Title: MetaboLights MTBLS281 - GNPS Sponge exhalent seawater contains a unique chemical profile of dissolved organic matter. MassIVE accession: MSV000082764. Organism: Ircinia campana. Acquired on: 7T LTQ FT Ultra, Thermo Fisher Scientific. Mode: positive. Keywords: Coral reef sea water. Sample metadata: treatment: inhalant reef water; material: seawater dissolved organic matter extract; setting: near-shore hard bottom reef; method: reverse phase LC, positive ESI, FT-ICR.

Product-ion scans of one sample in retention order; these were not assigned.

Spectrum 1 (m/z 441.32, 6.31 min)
<5%: 379.077,381.234,382.075,396.186,398.161,411.125,387.138,412.103
5-30%: 424.102,405.048,395.098,406.070,397.069
>30%: 423.049

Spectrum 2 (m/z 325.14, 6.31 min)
<5%: 263.049,265.153,316.174,280.109,261.009
5-30%: 268.078,269.134,325.139,279.060,308.076,289.087,281.197,295.205
>30%: 307.113

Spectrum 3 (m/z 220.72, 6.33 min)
5-30%: 175.039,192.946,176.991,192.011,176.005,177.986,163.131,174.019,204.072,191.008,179.040,190.073
>30%: 203.036,202.030

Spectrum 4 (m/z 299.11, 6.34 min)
<5%: 238.073,251.049
5-30%: 263.040,282.112,253.029,255.047,271.047,251.981,239.062,254.048,269.109,262.032
>30%: 281.102,280.097

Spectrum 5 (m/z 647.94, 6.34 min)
5-30%: 611.005,603.297,612.047,631.150,625.632,600.469,586.278,604.159,587.381,602.321,584.023,612.845
>30%: 630.126,629.191

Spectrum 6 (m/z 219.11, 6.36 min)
5-30%: 191.101,202.045,189.005,175.011,200.140,210.015,173.031,135.084,158.982
>30%: 200.988,130.021,188.029,176.958,132.015

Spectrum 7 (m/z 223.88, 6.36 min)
5-30%: 178.042,165.085,176.998,179.975,179.188,162.997,163.992,193.098,181.074,207.013,215.182,195.997
>30%: 206.050,205.039

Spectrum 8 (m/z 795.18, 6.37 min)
5-30%: 776.385,777.947,751.158,689.348,759.457,765.119,293.160,733.158,768.232,673.167,735.040,715.272,679.376
>30%: 777.069

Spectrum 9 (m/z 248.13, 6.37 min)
<5%: 203.085,162.086,233.072,189.199,205.235
5-30%: 206.057,230.926,204.138,202.103,220.024,239.024,212.097,188.147
>30%: 230.079

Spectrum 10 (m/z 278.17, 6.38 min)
<5%: 214.160
5-30%: 232.096,234.120,261.039,218.067,216.100,248.041,246.105,242.159,217.136,250.073,236.084,235.262
>30%: 260.052

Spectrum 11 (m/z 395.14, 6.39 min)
<5%: 335.129,350.190,362.895,310.173,367.029
5-30%: 378.113,349.098,359.130,351.117,331.088,365.113,376.331,333.140
>30%: 377.136

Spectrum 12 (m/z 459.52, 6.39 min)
5-30%: 424.183,416.076,415.214,422.959,414.147,413.117,424.993,395.160,443.067,399.983,429.176,430.069
>30%: 441.107,442.117

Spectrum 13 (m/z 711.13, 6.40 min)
<5%: 676.138,680.246
5-30%: 694.233,666.120,675.121,667.004,696.018,647.291,649.154,648.385,460.043,682.736
>30%: 693.149,692.260

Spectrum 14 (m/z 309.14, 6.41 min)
<5%: 249.187,248.102
5-30%: 290.157,273.071,279.169,292.114,263.115,265.137,261.090,281.125,247.112,264.190,262.008
>30%: 291.109

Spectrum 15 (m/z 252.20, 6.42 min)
<5%: 224.121,222.133,210.159,242.991,190.084,207.069
5-30%: 206.025,235.088,216.120,192.004,208.118,194.019
>30%: 234.059,178.038

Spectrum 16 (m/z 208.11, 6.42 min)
<5%: 165.052,199.238,148.046,138.140,178.126,176.062,149.116,163.024
5-30%: 162.051,190.949,179.981,165.984
>30%: 160.071,190.019

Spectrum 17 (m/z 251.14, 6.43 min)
<5%: 207.125,223.050,232.164,191.073,221.164,206.150,209.106,192.056,177.106
5-30%: 251.138,215.003,205.019,233.976
>30%: 233.133

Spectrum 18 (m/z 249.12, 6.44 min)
<5%: 189.154,187.100,189.991,240.267
5-30%: 203.119,232.028,206.047,205.046,221.050,204.094,207.092,230.146,219.081
>30%: 231.031

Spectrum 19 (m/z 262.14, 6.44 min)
<5%: 253.224,202.036,190.146,216.984,189.043,247.246,204.060
5-30%: 232.079,218.193,216.135,245.007,220.013,234.219
>30%: 244.132

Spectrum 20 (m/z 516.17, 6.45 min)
<5%: 454.182,507.038,462.934,473.348,455.359,402.160,456.162
5-30%: 499.059,481.104,472.133,480.053,486.202,470.210
>30%: 498.069

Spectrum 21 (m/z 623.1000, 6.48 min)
5-30%: 587.218,578.264,579.121,586.058,592.218,559.235,561.261,560.225,595.295,593.057,577.264,475.508
>30%: 605.136,604.155

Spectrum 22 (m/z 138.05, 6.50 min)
<5%: 114.954,97.947
5-30%: 110.931,68.916,72.029,94.940,107.968,123.087,91.889
>30%: 95.891,119.877,109.850,120.951,96.970

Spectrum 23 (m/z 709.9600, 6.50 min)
5-30%: 679.121,665.153,673.186,666.349,690.744,580.054,665.739,674.998,680.225,693.275,483.687,646.159
>30%: 691.308,692.205

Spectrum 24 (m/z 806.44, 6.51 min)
5-30%: 770.200,789.139,762.347,744.936,796.966,354.227,615.792,505.029,451.254,616.781,778.610,721.220,726.527
>30%: 788.086

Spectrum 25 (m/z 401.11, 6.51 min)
<5%: 364.230,373.036,321.105,370.206
5-30%: 382.257,384.150,365.044,357.166,355.061,371.241,341.133,356.099,339.105
>30%: 383.141

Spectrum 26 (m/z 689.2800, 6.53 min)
5-30%: 653.038,645.274,672.083,659.356,670.230,627.112,656.558,361.279,661.206,610.467,652.076,635.136,389.143
>30%: 671.155

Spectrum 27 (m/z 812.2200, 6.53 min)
5-30%: 776.223,802.944,635.136,793.160,768.153,780.734,583.238,654.220,758.064,758.796,658.098,665.909,765.914
>30%: 794.154

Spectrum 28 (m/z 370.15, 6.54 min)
<5%: 333.322,340.118,327.139,305.114
5-30%: 353.019,324.118,334.089,325.125,326.188,335.059,308.092,310.196
>30%: 352.119,351.135

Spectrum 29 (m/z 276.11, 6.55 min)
<5%: 186.134
5-30%: 232.111,215.985,230.092,258.958,248.046,257.149,240.106,203.992,246.117,267.166,231.069,189.968
>30%: 258.112

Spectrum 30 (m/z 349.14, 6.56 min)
<5%: 289.149,314.008,318.224
5-30%: 330.224,332.116,305.116,313.033,304.122,303.028,319.060,287.123,286.226,288.238
>30%: 331.037

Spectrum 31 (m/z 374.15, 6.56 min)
<5%: 316.193,311.171,346.207,314.177,310.131
5-30%: 355.169,338.081,338.914,330.121,328.149,344.011,329.119
>30%: 356.133,357.025

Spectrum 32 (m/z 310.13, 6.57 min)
<5%: 265.118,279.146,282.127,248.204,263.122
5-30%: 291.171,274.088,264.093,266.197,293.098,250.065,280.095,236.168
>30%: 292.028

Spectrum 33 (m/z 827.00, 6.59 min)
5-30%: 773.227,791.356,354.211,764.945,474.022,658.711,797.387,810.238,796.323,497.795
>30%: 809.145,808.259,783.294,790.260

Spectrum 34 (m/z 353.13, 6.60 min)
<5%: 292.130,293.108,290.183,343.946
5-30%: 334.194,317.040,336.045,307.074,308.173,323.038,309.151,291.124,306.137
>30%: 335.056

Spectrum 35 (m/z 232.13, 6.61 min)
<5%: 185.986,204.116,215.069,188.026,172.012,189.980,217.094,146.094,199.894,187.068
5-30%: 214.042
>30%: 201.006

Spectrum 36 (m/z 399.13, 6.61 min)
<5%: 337.086,286.305,335.145,366.984
5-30%: 382.098,363.129,353.080,380.303,355.206,389.849,339.034,369.107,354.016
>30%: 381.123

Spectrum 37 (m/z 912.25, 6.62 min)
5-30%: 688.114,862.451,632.290,477.341,562.279,779.282,871.095
>30%: 894.316,893.149,841.958,867.521,850.358,902.475,845.140

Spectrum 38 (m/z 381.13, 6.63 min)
<5%: 321.081,353.034,333.179,317.304,293.113,336.107
5-30%: 335.143,337.179,364.064,345.123,362.188,319.077,351.257
>30%: 363.076

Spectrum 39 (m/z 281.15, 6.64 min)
<5%: 221.001,249.064
5-30%: 163.023,181.044,235.023,262.221,237.071,264.131,244.997,251.007,253.174,162.051,220.116
>30%: 263.088

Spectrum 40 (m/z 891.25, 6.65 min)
>30%: 872.977,764.556,872.465,859.557,754.097,804.430,847.203,569.129,843.248,642.573,793.208,400.773,828.076,609.690

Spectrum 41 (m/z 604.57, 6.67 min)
<5%: 575.311,524.195,588.197
5-30%: 568.166,560.256,569.002,561.194,595.125,543.342,542.126,558.075,523.380
>30%: 586.044,587.010

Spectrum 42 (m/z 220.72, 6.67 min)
5-30%: 203.955,174.061,175.140,191.982,178.046,193.076,177.047,191.018,176.066,159.961,163.990,179.113
>30%: 203.025,202.008

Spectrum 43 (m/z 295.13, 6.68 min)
5-30%: 251.085,249.076,278.095,250.120,234.153,233.177,265.037,235.140,207.007,161.990,161.008,248.067
>30%: 277.053,276.135

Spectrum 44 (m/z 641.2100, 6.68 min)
<5%: 632.859,575.246,559.297,494.705,603.409
5-30%: 624.201,605.118,597.176,579.104,611.255,606.129,631.733,595.374
>30%: 623.082

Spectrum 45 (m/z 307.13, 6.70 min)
5-30%: 307.134,277.199,261.157,263.276,290.082,262.041,247.179,271.063,248.077,245.240,279.148,246.168
>30%: 289.098,288.180

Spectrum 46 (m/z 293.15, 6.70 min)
<5%: 264.994,257.116,248.096,234.180,233.163,232.105
5-30%: 231.139,274.240,293.146,276.097,247.070,263.094
>30%: 275.101,249.083

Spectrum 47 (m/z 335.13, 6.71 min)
<5%: 307.147,271.220,261.084,276.208
5-30%: 318.045,289.109,316.242,291.097,299.089,305.120,275.145,273.148,290.119
>30%: 317.132

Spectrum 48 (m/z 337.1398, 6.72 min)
<5%: 290.152,274.059,300.201,309.134
5-30%: 318.137,320.078,301.119,293.111,291.143,292.183,307.144,275.178,277.102
>30%: 319.131

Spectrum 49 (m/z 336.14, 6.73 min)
<5%: 282.224
5-30%: 319.074,292.113,204.060,290.086,300.110,317.139,274.155,120.940,276.072,308.094,306.192,291.117
>30%: 318.077

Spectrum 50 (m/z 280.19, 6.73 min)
<5%: 180.026,250.265,218.263,178.173,194.095,216.057,206.127
5-30%: 234.062,252.075,263.005,236.052,220.137,244.141
>30%: 262.112

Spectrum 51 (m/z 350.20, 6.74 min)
<5%: 291.175,307.003,315.016
5-30%: 333.010,304.121,306.155,320.054,314.060,331.195,288.192,305.199,322.114,290.282
>30%: 332.079

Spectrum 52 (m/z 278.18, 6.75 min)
<5%: 236.085,246.182,190.113
5-30%: 232.045,234.133,261.123,216.045,248.044,218.102,250.152,242.146,219.133,204.103
>30%: 260.079

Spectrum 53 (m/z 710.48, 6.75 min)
5-30%: 674.192,693.314,648.266,621.010,675.013,680.351,656.260,678.250,666.274,612.318,600.889,340.178
>30%: 692.140,692.762

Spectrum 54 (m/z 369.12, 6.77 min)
<5%: 309.055,304.943,250.990,332.219
5-30%: 352.062,332.983,323.067,325.151,324.132,307.062,339.059,338.113
>30%: 351.059,350.221

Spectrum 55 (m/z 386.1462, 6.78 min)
<5%: 358.023,325.268,298.059,377.356
5-30%: 350.123,369.080,340.184,342.208,356.202,326.164,324.020,351.180,321.999
>30%: 368.101

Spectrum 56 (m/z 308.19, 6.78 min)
5-30%: 245.081,291.084,289.112,264.121,262.116,272.115,248.207,278.075,272.988,280.084,246.154,263.178,247.147
>30%: 290.122

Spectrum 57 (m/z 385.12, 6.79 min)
<5%: 325.262,355.154,313.071,342.009,331.115,340.222,295.092
5-30%: 349.080,366.206,339.125,368.154,341.143,323.187
>30%: 367.068

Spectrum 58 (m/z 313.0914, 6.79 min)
<5%: 252.149,251.047,253.102,248.976,271.091
5-30%: 267.053,295.990,277.013,294.202,285.081,283.040,269.166,268.043
>30%: 295.078

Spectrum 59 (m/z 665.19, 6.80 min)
<5%: 619.813,620.324,610.695,558.218,240.885
5-30%: 646.219,648.200,621.319,603.116,628.955,628.083,624.772,629.815
>30%: 647.112

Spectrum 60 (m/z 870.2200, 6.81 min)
5-30%: 744.303,796.298,779.256
>30%: 852.120,851.204,839.151,854.180,674.089,826.201,658.388,853.367,696.070,834.273,773.229
